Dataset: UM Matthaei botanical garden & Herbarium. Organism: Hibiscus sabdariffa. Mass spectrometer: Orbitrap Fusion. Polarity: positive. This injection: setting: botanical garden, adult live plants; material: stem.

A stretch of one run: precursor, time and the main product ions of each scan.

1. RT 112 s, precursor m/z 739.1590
n ProductMz Int.
1 55.9081 23
2 58.0160 27
3 85.9235 29
4 123.8627 32
5 125.0410 34
6 151.9622 32
7 186.9699 35
8 198.9676 48
9 234.9906 51
10 255.1593 28
11 275.9941 99
12 277.0004 1000
13 289.0007 151
14 295.0104 58
15 307.0115 371
16 325.0169 37
17 337.0224 72
18 349.0739 44
19 379.0374 36
20 397.0430 418
21 510.4167 34

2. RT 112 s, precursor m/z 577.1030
n ProductMz Int.
1 82.9305 26
2 159.0148 21
3 186.9699 27
4 198.9691 24
5 216.9791 40
6 228.9793 27
7 234.9897 41
8 261.0282 118
9 275.9928 46
10 277.0005 1000
11 279.0387 25
12 289.0007 130
13 291.0390 34
14 295.0098 67
15 307.0103 241
16 321.0505 70
17 333.8017 37
18 333.8359 41
19 337.0222 77
20 351.0622 30
21 381.0681 23
22 397.0424 175
23 559.1190 26

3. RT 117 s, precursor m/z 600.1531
n ProductMz Int.
1 207.0994 28
2 259.0713 33
3 303.0502 610
4 304.0535 1000
5 305.0556 833
6 306.0583 693
7 401.7279 32
8 600.1513 49

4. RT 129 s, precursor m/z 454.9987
n ProductMz Int.
1 100.9917 107
2 112.9914 89
3 130.9791 78
4 131.0023 81
5 132.9813 197
6 150.9915 265
7 158.9967 188
8 161.9609 99
9 169.0025 84
10 172.9541 82
11 177.0073 197
12 184.9759 93
13 190.9864 199
14 202.9650 92
15 202.9863 306
16 207.0179 88
17 208.9971 190
18 215.0001 183
19 216.9798 103
20 219.0175 90
21 220.9971 322
22 229.0019 84
23 246.9756 291
24 247.0122 110
25 264.9872 1000
26 282.9979 539
27 284.9680 105
28 302.9768 87
29 304.9818 120
30 322.9918 196
31 333.7022 85
32 333.7434 138
33 334.9954 104
34 362.9876 160
35 436.9887 455
36 454.9998 345

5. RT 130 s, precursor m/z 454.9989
n ProductMz Int.
1 100.9914 80
2 112.9915 93
3 119.0017 89
4 130.9789 78
5 131.0020 78
6 132.9811 260
7 146.9740 94
8 150.9916 368
9 158.9966 217
10 161.9616 88
11 169.0025 79
12 177.0069 318
13 184.9764 108
14 190.9855 97
15 202.9865 264
16 208.9972 233
17 214.9999 157
18 216.9797 96
19 218.9589 110
20 219.0183 88
21 220.9972 404
22 235.0127 96
23 246.9760 304
24 247.0120 169
25 260.9930 87
26 264.9628 85
27 264.9870 1000
28 282.9976 554
29 302.9785 86
30 304.9817 95
31 322.9930 149
32 334.9937 103
33 362.9859 99
34 418.9742 78
35 436.9893 501
36 454.9980 378

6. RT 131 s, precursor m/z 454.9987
n ProductMz Int.
1 100.9915 103
2 112.9916 111
3 131.0013 158
4 132.9810 280
5 150.9918 333
6 158.9968 166
7 177.0069 225
8 184.9763 109
9 190.9859 140
10 202.9639 130
11 202.9863 331
12 208.9968 212
13 214.9997 203
14 216.9794 103
15 218.9584 95
16 219.0181 89
17 220.9970 395
18 229.0030 130
19 235.0126 111
20 246.9542 91
21 246.9762 412
22 258.9886 92
23 260.9911 131
24 264.9627 119
25 264.9871 1000
26 282.9981 655
27 302.9763 106
28 304.9839 133
29 322.9926 211
30 333.7002 172
31 333.7391 102
32 334.9942 111
33 362.9879 92
34 380.9982 85
35 436.9894 483
36 454.9978 278

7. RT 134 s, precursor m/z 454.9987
n ProductMz Int.
1 100.9917 109
2 114.9702 70
3 131.0009 84
4 132.9811 209
5 149.0116 84
6 150.9912 443
7 158.9966 178
8 174.9685 99
9 177.0072 211
10 184.9762 173
11 190.9871 129
12 202.9662 84
13 202.9865 237
14 208.9972 195
15 215.0000 144
16 218.9592 70
17 218.9822 69
18 219.0185 88
19 220.9964 404
20 229.0035 79
21 246.9769 397
22 247.0130 130
23 264.9634 101
24 264.9869 1000
25 282.9973 754
26 304.9825 117
27 321.0164 80
28 322.9942 266
29 332.9525 71
30 333.7481 206
31 334.9945 109
32 362.9873 92
33 381.0006 73
34 418.9744 87
35 436.9888 479
36 454.9988 300

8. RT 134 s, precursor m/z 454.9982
n ProductMz Int.
1 114.9705 115
2 132.9807 176
3 149.0124 92
4 150.9914 312
5 158.9966 222
6 169.0029 97
7 177.0072 224
8 184.9759 185
9 190.9867 181
10 200.9860 82
11 202.9866 330
12 208.9971 242
13 215.0014 145
14 216.9787 83
15 219.0179 102
16 220.9966 478
17 229.0011 135
18 240.9786 89
19 246.9749 324
20 247.0113 118
21 259.0141 86
22 260.9928 86
23 264.9624 80
24 264.9870 1000
25 279.0031 82
26 282.9977 703
27 303.0059 95
28 304.9822 96
29 322.9925 188
30 333.7018 135
31 333.7408 151
32 334.9929 142
33 362.9878 108
34 418.9713 84
35 436.9893 523
36 454.9987 308

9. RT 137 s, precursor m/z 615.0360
n ProductMz Int.
1 84.9602 38
2 98.9759 75
3 116.9862 43
4 127.0392 266
5 143.0017 150
6 161.0123 148
7 177.0067 52
8 186.9918 248
9 195.0290 762
10 205.0023 446
11 211.0278 88
12 223.0128 295
13 229.0383 76
14 230.9797 46
15 231.0179 50
16 248.9919 743
17 255.0170 106
18 267.0026 739
19 273.0288 88
20 275.0070 52
21 289.0241 53
22 291.0032 35
23 299.0074 123
24 303.0508 182
25 307.0331 39
26 317.0179 322
27 318.9969 83
28 321.0608 381
29 335.0299 102
30 337.0067 163
31 342.9989 71
32 361.0082 203
33 379.0185 67
34 386.9862 126
35 404.9982 993
36 423.0087 1000

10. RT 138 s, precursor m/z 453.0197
n ProductMz Int.
1 143.0018 276
2 161.0122 235
3 186.9915 186
4 189.0075 155
5 191.0226 258
6 195.0293 156
7 198.9921 217
8 202.9854 158
9 205.0021 870
10 217.0021 865
11 218.9816 279
12 220.9968 246
13 223.0128 722
14 235.0125 260
15 246.9764 486
16 248.9920 827
17 260.9915 519
18 264.9879 179
19 267.0012 853
20 271.0135 154
21 273.0282 187
22 279.0022 1000
23 297.0132 880
24 306.9974 258
25 316.9813 583
26 317.0192 179
27 334.9918 202
28 344.9773 938
29 358.9938 178
30 361.0077 164
31 362.9867 416
32 373.0078 165
33 377.0032 813
34 420.9902 156
35 435.0083 403
36 453.0202 621

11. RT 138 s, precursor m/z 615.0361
n ProductMz Int.
1 84.9603 40
2 98.9762 54
3 116.9862 38
4 124.9916 58
5 127.0390 64
6 143.0018 121
7 161.0124 125
8 186.9913 193
9 195.0291 198
10 203.0240 34
11 203.0599 36
12 205.0023 406
13 211.0278 77
14 223.0127 312
15 229.0391 97
16 230.9822 48
17 231.0175 37
18 248.9919 766
19 255.0178 107
20 267.0024 645
21 273.0283 102
22 275.0072 59
23 285.0124 31
24 291.0019 61
25 299.0073 72
26 303.0495 58
27 317.0183 281
28 318.9968 101
29 321.0607 134
30 335.0303 90
31 337.0069 172
32 342.9976 113
33 361.0080 224
34 386.9885 109
35 404.9979 884
36 423.0084 1000

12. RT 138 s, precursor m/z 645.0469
n ProductMz Int.
1 73.9263 61
2 108.8642 72
3 149.8871 64
4 154.1445 74
5 156.9641 61
6 163.0382 116
7 167.8444 64
8 178.1564 59
9 205.0020 133
10 217.0032 147
11 241.0012 81
12 246.9777 126
13 248.9914 90
14 260.9917 116
15 261.1389 67
16 267.0054 69
17 279.0022 255
18 297.0147 187
19 316.9824 84
20 344.9772 223
21 351.0711 141
22 361.0085 88
23 363.0258 152
24 377.0027 449
25 391.0177 135
26 420.9985 90
27 435.0086 272
28 453.0187 1000

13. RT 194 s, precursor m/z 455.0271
n ProductMz Int.
1 70.9193 39
2 163.0391 1000
3 164.0425 168
4 170.0574 39
5 193.9369 32
6 234.9690 45
7 252.9789 81
8 271.0648 42
9 275.9717 57
10 276.9758 132
11 286.0368 43
12 302.9939 79
13 321.0362 39
14 326.9912 63
15 329.0862 51
16 330.9894 109
17 333.7724 86
18 333.8113 103
19 363.0142 64
20 391.0121 44
21 409.0222 142

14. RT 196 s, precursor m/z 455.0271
n ProductMz Int.
1 70.9009 28
2 145.0283 31
3 163.0392 1000
4 164.0424 153
5 252.9786 74
6 275.9708 55
7 276.9752 150
8 302.9959 76
9 326.9949 47
10 330.9899 184
11 333.7736 64
12 333.8084 64
13 363.0156 117
14 373.0014 47
15 391.0099 61
16 403.0664 37
17 409.0225 219

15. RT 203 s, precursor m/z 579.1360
n ProductMz Int.
1 123.0445 30
2 127.0390 121
3 139.0391 72
4 163.0393 43
5 247.0612 37
6 257.0446 493
7 271.0598 46
8 275.0554 40
9 285.0395 1000
10 287.0541 90
11 289.0713 37
12 291.0862 42
13 301.0706 52
14 409.0947 83

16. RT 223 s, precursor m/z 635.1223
n ProductMz Int.
1 64.0400 36
2 66.9052 40
3 163.0393 87
4 185.0434 60
5 317.0847 1000
6 333.8030 163
7 333.8569 60
8 565.3947 50
9 635.1201 552

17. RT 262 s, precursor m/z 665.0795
n ProductMz Int.
1 169.9640 45
2 234.9907 69
3 240.9850 53
4 244.8433 40
5 318.2221 45
6 371.1124 1000
7 374.9811 140
8 388.9597 101
9 392.9894 167
10 416.9896 148
11 443.0045 69
12 452.9913 158
13 519.0216 503
14 534.2865 47

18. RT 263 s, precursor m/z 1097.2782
n ProductMz Int.
1 127.0400 39
2 147.0442 290
3 163.0389 287
4 203.1203 26
5 303.0501 1000
6 333.7614 94
7 333.7986 42
8 483.1250 45
9 670.3340 36
10 873.6577 35
11 1031.7594 32
12 1068.1638 32

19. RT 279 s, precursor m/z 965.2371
n ProductMz Int.
1 147.0441 381
2 163.0392 277
3 177.8432 26
4 239.1440 30
5 273.0609 79
6 303.0502 1000
7 306.0323 27
8 489.5299 33
9 598.8455 29
10 777.1379 38

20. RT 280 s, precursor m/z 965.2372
n ProductMz Int.
1 105.1417 23
2 127.0395 35
3 131.8539 25
4 147.0440 349
5 163.0392 302
6 214.8102 28
7 229.0861 30
8 273.0602 44
9 303.0502 1000
10 673.8923 31
11 958.4051 28

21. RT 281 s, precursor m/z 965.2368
n ProductMz Int.
1 111.0450 26
2 127.0384 27
3 139.0387 22
4 147.0443 399
5 157.0491 24
6 163.0392 243
7 223.7824 22
8 229.0866 36
9 273.0606 44
10 291.0892 31
11 303.0504 1000
12 309.0731 41
13 502.3647 28
14 570.6636 26
15 921.2609 27

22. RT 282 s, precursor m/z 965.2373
n ProductMz Int.
1 85.0291 22
2 109.8799 20
3 127.0392 27
4 147.0443 414
5 153.9596 22
6 163.0394 293
7 273.0600 44
8 281.0811 39
9 291.0855 39
10 303.0503 1000
11 309.0978 46
12 768.3353 28
13 940.6385 28
14 950.6713 27

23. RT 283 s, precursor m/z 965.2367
n ProductMz Int.
1 69.0339 21
2 111.0443 26
3 147.0442 396
4 163.0388 255
5 229.0845 32
6 273.0624 43
7 281.0811 32
8 291.0871 26
9 303.0500 1000
10 417.0972 28
11 516.8398 22
12 618.9392 22

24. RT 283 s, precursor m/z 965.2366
n ProductMz Int.
1 119.0503 20
2 127.0387 20
3 147.0443 351
4 163.0389 210
5 177.8820 23
6 281.0819 29
7 291.0882 31
8 303.0501 1000
9 309.1009 29
10 333.7926 37
11 333.8333 72
12 380.3519 27
13 421.1552 29
14 670.3221 27

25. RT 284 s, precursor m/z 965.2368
n ProductMz Int.
1 82.9199 24
2 111.0445 24
3 127.0394 22
4 147.0441 449
5 157.0488 35
6 163.0391 282
7 197.1985 23
8 229.0865 32
9 271.0965 28
10 273.0612 35
11 281.0812 44
12 291.0863 49
13 303.0502 1000
14 333.8278 107
15 334.2449 26
16 746.3162 30

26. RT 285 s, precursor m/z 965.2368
n ProductMz Int.
1 127.0397 39
2 147.0441 485
3 157.0499 40
4 163.0390 254
5 260.3209 25
6 273.0598 33
7 281.0810 57
8 291.0855 34
9 303.0502 1000
10 303.2070 25
11 316.2776 29
12 342.2549 26
13 635.1352 28
14 747.6829 31

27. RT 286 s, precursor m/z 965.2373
n ProductMz Int.
1 111.0285 32
2 147.0442 375
3 163.0391 279
4 203.8439 23
5 273.0609 64
6 287.7203 24
7 303.0502 1000
8 309.1012 37

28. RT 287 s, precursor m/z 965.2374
n ProductMz Int.
1 111.0453 25
2 119.0497 32
3 127.1216 25
4 129.0550 31
5 147.0443 398
6 163.0387 220
7 273.0609 50
8 281.0802 38
9 291.0889 33
10 303.0503 1000
11 343.9788 26
12 408.3688 30
13 522.2328 29

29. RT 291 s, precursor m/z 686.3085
n ProductMz Int.
1 121.0651 108
2 196.0971 1000
3 201.0550 49
4 272.1273 25
5 299.1269 20
6 325.1075 59
7 354.1339 488
8 460.1750 80
9 462.1922 120
10 466.1308 22
11 488.1711 65

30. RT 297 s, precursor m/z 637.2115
n ProductMz Int.
1 158.0578 40
2 246.0094 42
3 303.0500 101
4 483.1845 150
5 619.2011 148
6 637.2101 1000

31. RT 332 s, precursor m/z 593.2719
n ProductMz Int.
1 59.9637 28
2 127.0401 46
3 136.0759 114
4 155.1748 40
5 166.0867 285
6 172.0398 50
7 172.9495 38
8 174.0553 52
9 190.0501 493
10 204.0658 1000
11 246.1124 520
12 283.1086 53
13 298.1287 69
14 301.1189 141
15 325.1183 275
16 334.0930 149
17 343.1299 97
18 357.1457 182
19 399.1913 283
20 487.1709 246

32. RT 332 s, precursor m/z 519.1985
n ProductMz Int.
1 122.0606 22
2 138.0919 22
3 166.0864 117
4 172.0397 22
5 190.0499 28
6 204.0658 1000
7 299.0613 49
8 333.9617 26
9 334.0916 29
10 339.1342 21
11 357.1451 103

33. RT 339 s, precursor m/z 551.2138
n ProductMz Int.
1 84.8919 34
2 94.8699 37
3 112.0073 38
4 120.0643 38
5 133.0649 42
6 135.0806 391
7 173.0963 710
8 191.1067 47
9 198.9442 59
10 209.1176 1000
11 255.8372 37
12 333.9034 67
13 333.9407 88
14 341.1761 62
15 365.1271 65
16 383.1337 66
17 421.3145 54
18 507.0648 47

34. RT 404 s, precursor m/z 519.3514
n ProductMz Int.
1 58.0855 32
2 79.9190 35
3 82.0139 34
4 82.9361 41
5 117.8990 35
6 167.0558 69
7 177.0885 1000
8 207.0991 986
9 223.1306 213
10 224.7862 40
11 253.1407 389
12 271.1487 38
13 283.1513 135
14 295.1865 112
15 299.0619 80
16 301.0008 40
17 325.1987 243
18 329.1937 136
19 333.9444 131
20 371.2404 139
21 388.2311 39
22 411.0043 40
23 421.3816 71

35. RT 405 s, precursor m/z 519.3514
n ProductMz Int.
1 131.1060 41
2 167.0557 47
3 177.0884 1000
4 193.1196 59
5 207.0992 909
6 223.1301 206
7 253.1410 416
8 283.1515 183
9 295.1882 77
10 299.0635 80
11 325.1966 176
12 329.1934 144
13 371.2401 174

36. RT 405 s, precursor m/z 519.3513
n ProductMz Int.
1 82.9346 45
2 131.1073 37
3 177.0885 1000
4 193.1204 74
5 207.0990 785
6 211.1958 27
7 223.1304 188
8 231.7823 32
9 253.1406 349
10 283.1510 147
11 295.1880 68
12 299.0627 70
13 325.1979 158
14 329.1942 150
15 333.9284 56
16 333.9648 76
17 371.2404 157
18 442.1805 28
19 443.0626 34
20 500.0782 32

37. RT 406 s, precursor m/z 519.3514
n ProductMz Int.
1 63.9765 23
2 81.9017 26
3 135.0212 27
4 167.0557 37
5 177.0885 1000
6 207.0991 782
7 223.1314 186
8 253.1403 391
9 283.1521 148
10 295.1871 73
11 299.0610 91
12 325.1994 188
13 329.1928 139
14 371.2410 186
15 398.6511 31
16 406.7384 32
17 515.5342 29

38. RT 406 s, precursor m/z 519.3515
n ProductMz Int.
1 82.1015 21
2 83.8772 22
3 140.9592 22
4 177.0884 1000
5 189.1764 25
6 193.1205 60
7 207.0991 832
8 223.1302 181
9 253.1408 354
10 283.1508 136
11 295.1880 75
12 299.0623 69
13 325.1984 161
14 329.1936 139
15 333.9396 56
16 371.2408 167
17 421.3195 45

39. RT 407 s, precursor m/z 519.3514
n ProductMz Int.
1 82.9291 29
2 177.0885 1000
3 193.1194 46
4 207.0990 795
5 223.1306 161
6 253.1407 422
7 259.0932 28
8 283.1517 190
9 295.1882 89
10 299.0628 58
11 318.6569 31
12 325.1986 194
13 329.1934 101
14 333.8747 79
15 344.9808 33
16 371.2396 173
17 421.2036 36

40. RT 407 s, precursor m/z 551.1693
n ProductMz Int.
1 135.0806 310
2 167.0266 21
3 173.0963 868
4 227.0836 1000
5 359.1410 162
6 477.2094 21
7 509.0747 21
